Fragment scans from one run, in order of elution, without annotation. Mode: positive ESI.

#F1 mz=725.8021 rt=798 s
strong (>30%): 725.8050 685.4108
medium (5-30%): 720.7734 686.4222 641.9082 525.3355 505.3176 447.2794 438.2694 389.2350 379.7164 215.1325 157.0936 99.0741

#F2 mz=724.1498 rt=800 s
strong (>30%): 685.4037 351.7063 157.0969
medium (5-30%): 679.4396 563.3542 546.3661 525.3336 506.3163 409.2505 378.2999 371.2091 313.1862 248.1564 215.1313

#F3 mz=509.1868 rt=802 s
strong (>30%): 381.8026 373.2213 343.2115 328.2233 328.0839 327.2158 319.2477 297.1725 283.2540 256.2465 255.0515 214.1246 211.1537 90.9730

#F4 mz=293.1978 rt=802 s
strong (>30%): 229.9485 117.9557 115.9592
medium (5-30%): 230.9461 211.9371 199.0957 185.9665 174.1102 133.9693 124.9621 119.9513 116.9687 109.0726 98.9604

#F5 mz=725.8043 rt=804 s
strong (>30%): 725.8052
medium (5-30%): 685.4109 679.4464 603.8956 563.3622 525.3318 496.3104 467.7932 448.2881 447.2788 409.2507 313.1822 273.1750 97.0649

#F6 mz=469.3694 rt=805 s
strong (>30%): 469.3708
medium (5-30%): 467.5184 327.2125 199.0131 185.0006
weak (<5%): 466.5243 426.9742 337.1585 301.2063 244.1620 208.9159 172.9863 146.9172 116.9665

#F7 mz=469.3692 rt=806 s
strong (>30%): 469.3698
medium (5-30%): 467.2358 466.5251 426.2966 302.1210 301.1993 255.0807 201.9984 186.9767 174.9852 170.9911 163.1066
weak (<5%): 172.1308 119.0415

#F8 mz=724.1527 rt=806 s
strong (>30%): 698.9449 686.4152 685.4056 612.9050 612.3961 583.3683 467.7946 467.2935 438.2704 409.2607 373.2229 327.2164 313.1841 233.1651

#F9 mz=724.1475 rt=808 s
strong (>30%): 685.4029 679.4384 563.3445 525.3254 496.3205 468.2969 447.2748 438.7654 408.2357 389.2453 380.2314 351.2124 175.1291 157.1145

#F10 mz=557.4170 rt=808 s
strong (>30%): 557.4156
medium (5-30%): 555.3594 555.2469 443.0739 420.2426 418.7851 387.2041 375.1816 365.1925 305.2338 265.1907 233.0590 207.0632 176.1248

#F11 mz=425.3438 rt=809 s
strong (>30%): 425.3413
medium (5-30%): 377.1981 295.0925 237.0819 198.9895 190.9933 189.0007 186.9942 186.0052 174.9800 142.9982 140.0009 130.9956 115.9578

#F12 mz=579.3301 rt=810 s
strong (>30%): 579.3284
medium (5-30%): 514.9662 433.3749 373.1478 327.2144 326.2032 316.1014 299.1870 273.1313 262.9459 246.1123 170.9925 169.0693 117.9527

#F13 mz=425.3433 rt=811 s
strong (>30%): 425.3434
medium (5-30%): 339.1686 337.1678 331.2144 199.0177 187.1444 187.0019 176.9965 173.0048 172.9832 156.0430 142.9950 141.0163 118.9615

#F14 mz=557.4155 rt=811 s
strong (>30%): 557.4167
medium (5-30%): 491.3102 489.1581 389.0680 354.2522 347.1870 344.2083 338.9732 255.0669 243.1555 233.0559 190.0132 187.0710 142.1516

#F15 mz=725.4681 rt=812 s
strong (>30%): 725.4628
medium (5-30%): 685.4061 583.3655 563.3567 505.3193 496.3108 467.2914 447.2694 438.7727 438.2643 409.7501 409.2519 389.2258 380.7346

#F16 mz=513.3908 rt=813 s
strong (>30%): 513.3897
medium (5-30%): 459.7115 381.7909 373.2124 343.2055 319.7868 311.2906 302.1609 299.1832 293.9594 289.1095 283.2522 224.9286 140.0595

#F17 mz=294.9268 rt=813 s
strong (>30%): 119.9505 117.9545 115.9589
medium (5-30%): 247.9644 247.0639 229.9458 211.9373 135.9642 133.9680 129.9296 120.9482 118.9556 116.9647 95.0887

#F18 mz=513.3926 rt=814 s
strong (>30%): 513.3912
medium (5-30%): 343.0037 283.2502 275.2608 256.2502 175.1528 126.9653
weak (<5%): 413.8010 407.1281 343.2088 318.8107 219.0610 146.9045 116.0649

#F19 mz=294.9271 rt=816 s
strong (>30%): 117.9563 115.9603
medium (5-30%): 293.2040 247.9534 233.9523 231.9409 229.9495 213.9332 211.9405 135.9649 133.9689 119.9525 118.9554 116.9668

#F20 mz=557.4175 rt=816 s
strong (>30%): 557.4159
medium (5-30%): 513.0107 345.2052 344.2383 327.2081 325.2000 312.1700 303.2095 258.0824 255.1244 255.0515 181.9495 141.0921 118.9631

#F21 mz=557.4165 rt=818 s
strong (>30%): 557.4171
medium (5-30%): 437.1611 406.1781 389.1780 383.1160 366.1885 344.2049 327.2115 310.9908 302.2133 289.1205 226.1589 118.9977 118.9521

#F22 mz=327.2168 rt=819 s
strong (>30%): 327.2173
medium (5-30%): 325.2008 244.8795 243.8739 235.8816 233.8919 230.8487 220.8615 217.8748 215.8809 214.8708 212.8760 193.8688 192.8681

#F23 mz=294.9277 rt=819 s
strong (>30%): 117.9559 115.9603
medium (5-30%): 268.1024 249.9486 247.9585 231.9422 229.9492 211.9375 173.0966 155.9836 133.9702 126.9661 119.9513 116.9645

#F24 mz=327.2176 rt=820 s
strong (>30%): 327.2186
medium (5-30%): 325.2015 261.8848 243.8751 238.8743 235.8897 233.8925 232.8554 220.8622 215.8828 192.8692 118.9626 116.9679 115.9601

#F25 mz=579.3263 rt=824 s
strong (>30%): 579.3261
medium (5-30%): 577.1678 511.3873 493.2192 374.1770 343.2216 328.2289 293.2034 284.0924 271.0587 248.9766 241.0338 127.0636 90.9736

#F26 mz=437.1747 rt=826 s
strong (>30%): 437.1759
medium (5-30%): 390.2633 355.1765 331.1640 325.9872 314.1530 303.1059 268.0789 221.0403 198.0000 157.9831 154.0208 142.9868 115.9619

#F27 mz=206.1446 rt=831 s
strong (>30%): 105.0657
medium (5-30%): 192.1257 188.0997 179.1258 163.1055 151.0283 145.0908 135.9659 134.9527 106.0695 105.9109 103.1310 103.0503 77.0368

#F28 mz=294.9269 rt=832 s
strong (>30%): 117.9550 115.9596
medium (5-30%): 247.9615 229.9475 192.1367 137.9572 135.9661 135.0797 125.9534 119.9520 118.9606 116.9683 78.9237 76.9286

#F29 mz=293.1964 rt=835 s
strong (>30%): 117.9547 115.9596
medium (5-30%): 247.9651 229.9475 216.8754 185.9631 153.9763 153.9295 135.9660 133.9684 119.9498 119.0798 116.9610 81.8967

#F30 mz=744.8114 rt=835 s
strong (>30%): 744.8149
medium (5-30%): 737.4792 516.3145 496.8170 473.1389 467.2968 438.2728 389.2346 380.2298 373.2083 311.9267 243.9368 233.1678 115.0731

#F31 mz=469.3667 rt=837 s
strong (>30%): 469.3667
medium (5-30%): 467.5246 466.5149 269.0659 158.9589
weak (<5%): 362.9693 335.1443 331.1684 241.0305 214.2519 201.2380 200.9899 199.0895 185.0319

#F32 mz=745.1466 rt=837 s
strong (>30%): 745.1512
medium (5-30%): 612.8813 574.8728 524.8088 506.3097 496.3088 438.2718 410.2495 381.2298 371.2186 275.9763 256.0611 217.0922 158.9574

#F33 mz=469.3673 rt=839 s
strong (>30%): 469.3678
medium (5-30%): 467.5228 466.5092 283.1622 279.0564 216.9140 214.2437 162.8979
weak (<5%): 467.4630 357.1504 340.1640 328.1016 286.0192 118.9695

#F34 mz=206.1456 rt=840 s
strong (>30%): 105.0655
medium (5-30%): 175.1232 173.1037 164.0511 163.1257 149.0846 124.0396 123.0373 122.0919 122.0560 121.0607 108.0439 106.0705 103.0478

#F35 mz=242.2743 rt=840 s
strong (>30%): 242.2746 186.2142 142.1531
medium (5-30%): 187.2147 184.1986 143.1544 131.1557 130.1507 128.1385 100.1083
weak (<5%): 135.0897 101.1154 91.0522 49.0574

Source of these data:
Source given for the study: environmental samples
Instrument: maXis
Preparation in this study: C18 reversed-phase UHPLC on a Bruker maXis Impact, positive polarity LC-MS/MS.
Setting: cave
Material: bacterial isolate
Project: Cave Bacteria Metabolic Profiling
Tags: Cave Bacteria
